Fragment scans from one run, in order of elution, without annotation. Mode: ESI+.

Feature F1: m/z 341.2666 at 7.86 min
+++, over 20%	296.295, 297.298
++, 5 to 20%	341.265

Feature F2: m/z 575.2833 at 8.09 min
+++, over 20%	575.283
++, 5 to 20%	455.334, 495.319
+, up to 5%	456.330

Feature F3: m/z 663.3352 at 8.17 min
+++, over 20%	663.335
+, up to 5%	543.384, 544.388, 563.402, 583.374, 661.388

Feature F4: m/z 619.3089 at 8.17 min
+++, over 20%	619.308
++, 5 to 20%	499.360
+, up to 5%	133.087, 500.365, 213.221, 539.349, 617.370

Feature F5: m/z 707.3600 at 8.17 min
+++, over 20%	707.360
+, up to 5%	607.425, 605.424, 588.413, 587.398

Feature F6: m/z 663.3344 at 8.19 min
+++, over 20%	663.336
++, 5 to 20%	543.389
+, up to 5%	562.399, 133.086, 563.405, 544.393, 561.401

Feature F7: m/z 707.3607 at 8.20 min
+++, over 20%	707.362
+, up to 5%	605.420, 607.426, 606.422, 587.409, 589.411

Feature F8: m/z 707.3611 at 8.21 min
+++, over 20%	707.362
+, up to 5%	607.425, 605.423, 587.417, 588.414, 133.082, 606.419

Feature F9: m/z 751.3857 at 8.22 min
+++, over 20%	751.387
++, 5 to 20%	651.452
+, up to 5%	631.441, 650.452, 649.440

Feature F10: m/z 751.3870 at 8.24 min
+++, over 20%	751.386
++, 5 to 20%	651.449
+, up to 5%	650.451, 631.441, 649.450

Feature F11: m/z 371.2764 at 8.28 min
+++, over 20%	371.274, 310.310
++, 5 to 20%	354.337, 311.315, 355.336

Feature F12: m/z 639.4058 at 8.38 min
+++, over 20%	639.407
+, up to 5%	561.395

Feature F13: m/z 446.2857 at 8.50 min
+++, over 20%	446.286
++, 5 to 20%	443.286, 437.240, 333.190, 133.081, 443.779, 377.215, 177.111, 289.159

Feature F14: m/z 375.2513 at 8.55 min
+++, over 20%	375.250
++, 5 to 20%	249.105, 277.092
+, up to 5%	233.074

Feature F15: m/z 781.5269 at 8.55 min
+++, over 20%	781.526

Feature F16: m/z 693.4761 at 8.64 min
+++, over 20%	693.475
+, up to 5%	692.492

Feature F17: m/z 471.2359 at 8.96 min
+++, over 20%	471.236
++, 5 to 20%	142.939
+, up to 5%	391.277

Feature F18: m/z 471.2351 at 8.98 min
+++, over 20%	471.235
++, 5 to 20%	142.936, 195.123, 121.064, 391.278

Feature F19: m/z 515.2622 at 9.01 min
+++, over 20%	515.263
++, 5 to 20%	142.937, 395.308, 177.113
+, up to 5%	133.087, 513.355, 435.307

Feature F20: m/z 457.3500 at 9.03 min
+++, over 20%	457.349

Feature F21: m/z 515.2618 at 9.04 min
+++, over 20%	515.261
++, 5 to 20%	239.146, 513.358, 435.361, 177.114, 133.086

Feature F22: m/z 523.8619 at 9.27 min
+++, over 20%	133.085, 177.111, 144.075, 377.213, 333.187, 221.134, 178.114, 289.164

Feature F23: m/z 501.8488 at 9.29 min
+++, over 20%	133.085, 144.076, 377.214, 177.115, 499.362, 333.188, 221.140, 134.087

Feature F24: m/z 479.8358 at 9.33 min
+++, over 20%	133.084, 289.162, 177.111, 221.137, 144.075, 377.213, 333.190, 166.087, 443.298, 472.332, 155.099

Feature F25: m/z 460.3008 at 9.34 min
+++, over 20%	460.300
++, 5 to 20%	177.113, 377.213, 437.230, 457.287

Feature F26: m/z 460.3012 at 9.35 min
+++, over 20%	460.299
++, 5 to 20%	333.192, 457.287
+, up to 5%	437.237, 405.257, 457.794

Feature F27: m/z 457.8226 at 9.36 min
+++, over 20%	375.198, 333.187, 177.113, 377.209, 144.074, 437.232, 133.084, 221.144

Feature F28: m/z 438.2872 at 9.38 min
+++, over 20%	438.286

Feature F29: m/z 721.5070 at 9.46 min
+++, over 20%	721.507
+, up to 5%	133.087

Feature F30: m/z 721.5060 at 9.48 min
+++, over 20%	721.506
+, up to 5%	721.731, 721.341

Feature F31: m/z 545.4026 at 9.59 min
+++, over 20%	545.403

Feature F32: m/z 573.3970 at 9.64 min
+++, over 20%	573.395
+, up to 5%	215.125

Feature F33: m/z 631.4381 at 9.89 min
+++, over 20%	631.440
+, up to 5%	628.406

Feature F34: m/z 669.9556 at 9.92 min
+++, over 20%	144.075, 177.113, 133.084, 188.103, 333.188, 221.137, 311.294, 419.229, 377.216, 421.242, 463.254

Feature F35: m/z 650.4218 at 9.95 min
+++, over 20%	650.421, 647.469, 648.472
++, 5 to 20%	177.114, 144.077, 133.084
+, up to 5%	166.092, 188.101, 311.295, 377.215, 647.395, 419.222

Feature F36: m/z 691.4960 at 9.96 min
+++, over 20%	691.497
+, up to 5%	177.108

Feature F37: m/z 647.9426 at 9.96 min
+++, over 20%	133.085, 144.077, 177.110, 421.241, 333.189, 471.328, 375.203, 166.089, 188.103

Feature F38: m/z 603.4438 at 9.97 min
+++, over 20%	603.444
+, up to 5%	602.389

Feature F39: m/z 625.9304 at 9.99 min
+++, over 20%	177.112, 133.086, 144.076, 166.090, 221.139, 311.294, 210.120, 377.218, 485.349, 375.201, 283.261, 312.293, 124.080, 413.297

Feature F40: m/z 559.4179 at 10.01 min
+++, over 20%	559.416
+, up to 5%	557.365

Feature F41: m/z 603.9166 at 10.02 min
+++, over 20%	133.085, 177.111, 144.076, 166.089, 421.242, 221.134, 529.364, 333.177, 124.078

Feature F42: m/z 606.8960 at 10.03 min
+++, over 20%	604.446, 603.442, 606.895
++, 5 to 20%	133.088
+, up to 5%	311.290, 166.087

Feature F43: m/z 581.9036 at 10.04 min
+++, over 20%	283.263, 144.075, 133.084, 177.112, 166.088, 377.212, 333.190, 284.265
++, 5 to 20%	375.203, 146.089, 210.111, 188.105

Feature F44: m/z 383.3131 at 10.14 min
+++, over 20%	383.312
++, 5 to 20%	368.387, 338.372

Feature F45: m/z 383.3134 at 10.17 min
+++, over 20%	383.313
++, 5 to 20%	368.392
+, up to 5%	212.230

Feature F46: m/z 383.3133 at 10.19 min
+++, over 20%	383.313
+, up to 5%	214.253, 338.380, 212.238, 368.388, 215.263

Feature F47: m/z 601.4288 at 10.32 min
+++, over 20%	601.429
++, 5 to 20%	599.423
+, up to 5%	161.095

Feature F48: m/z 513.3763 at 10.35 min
+++, over 20%	513.376

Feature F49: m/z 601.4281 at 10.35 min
+++, over 20%	601.428
++, 5 to 20%	599.413

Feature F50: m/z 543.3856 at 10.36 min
+++, over 20%	543.387

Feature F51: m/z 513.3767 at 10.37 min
+++, over 20%	513.375
+, up to 5%	511.353

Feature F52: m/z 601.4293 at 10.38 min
+++, over 20%	601.428
+, up to 5%	599.420

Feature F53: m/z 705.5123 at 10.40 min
+++, over 20%	705.512

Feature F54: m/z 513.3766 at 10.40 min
+++, over 20%	513.375
++, 5 to 20%	511.361

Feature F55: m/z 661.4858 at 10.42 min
+++, over 20%	661.486

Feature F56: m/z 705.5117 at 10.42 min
+++, over 20%	705.511

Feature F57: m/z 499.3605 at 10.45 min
+++, over 20%	499.359
+, up to 5%	442.362

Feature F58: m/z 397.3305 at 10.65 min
+++, over 20%	397.329
+, up to 5%	214.253, 228.267, 229.269

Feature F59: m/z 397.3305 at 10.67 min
+++, over 20%	397.329
+, up to 5%	214.252, 228.267, 229.268, 352.387

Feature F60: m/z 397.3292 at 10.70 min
+++, over 20%	397.329
+, up to 5%	214.253, 228.268, 215.252, 229.269

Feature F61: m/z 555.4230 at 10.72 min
+++, over 20%	555.423

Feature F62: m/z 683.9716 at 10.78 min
+++, over 20%	144.076, 166.089, 133.085, 177.113, 377.214, 188.100, 221.137, 421.248, 199.091, 443.288, 210.110, 265.165

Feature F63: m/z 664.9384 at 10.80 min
+++, over 20%	664.938
++, 5 to 20%	133.084, 177.112, 333.191, 188.101
+, up to 5%	421.244, 377.213, 166.093, 657.359, 144.076, 221.140

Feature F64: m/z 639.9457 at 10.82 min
+++, over 20%	177.112, 133.086, 144.076, 377.214, 188.103, 221.140, 421.243, 613.342, 166.092, 419.228
++, 5 to 20%	289.157, 253.287, 334.195

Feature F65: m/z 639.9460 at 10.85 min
+++, over 20%	144.076, 133.085, 166.089, 177.112, 221.138, 377.215, 188.104, 421.242, 333.187
++, 5 to 20%	161.115, 331.177

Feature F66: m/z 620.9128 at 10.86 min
+++, over 20%	620.913
++, 5 to 20%	144.075, 188.104, 613.345, 177.112, 333.185, 617.455
+, up to 5%	133.087, 377.210, 166.088, 378.220, 422.244

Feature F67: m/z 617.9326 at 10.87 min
+++, over 20%	133.084, 177.111, 166.088, 615.447, 144.075, 221.137, 289.162, 569.326, 303.139, 421.244
++, 5 to 20%	469.361, 419.220, 134.091, 210.116, 499.356, 570.315, 377.214, 127.149

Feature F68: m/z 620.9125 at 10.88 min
+++, over 20%	620.912
++, 5 to 20%	144.075, 177.114, 166.089, 333.188, 188.100
+, up to 5%	133.084

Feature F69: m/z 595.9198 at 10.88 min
+++, over 20%	177.111, 133.085, 144.077, 166.089, 188.100, 221.134, 441.319, 134.085, 465.267, 570.315, 421.242, 569.310, 333.182, 377.213, 499.368

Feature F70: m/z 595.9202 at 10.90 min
+++, over 20%	177.113, 144.077, 133.085, 166.088, 421.245, 377.214, 463.251, 221.139, 419.235, 333.189, 391.192, 265.169
++, 5 to 20%	378.219, 311.294, 422.237, 484.208, 501.352, 465.268

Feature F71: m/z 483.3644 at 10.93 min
+++, over 20%	483.367
+, up to 5%	481.353

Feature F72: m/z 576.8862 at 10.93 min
+++, over 20%	576.885
++, 5 to 20%	133.085, 177.113, 421.241, 377.216, 144.075, 557.399, 166.091

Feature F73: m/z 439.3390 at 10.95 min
+++, over 20%	439.337
++, 5 to 20%	135.043

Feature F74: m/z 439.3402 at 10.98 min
+++, over 20%	439.338
++, 5 to 20%	135.047

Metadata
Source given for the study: Homo sapiens
MS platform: maXis
Preparation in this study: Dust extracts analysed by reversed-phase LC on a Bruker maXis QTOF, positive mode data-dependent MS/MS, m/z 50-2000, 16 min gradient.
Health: no asthma
Material: child mattress dust
Study: Mattress Dust
Tags: asthma
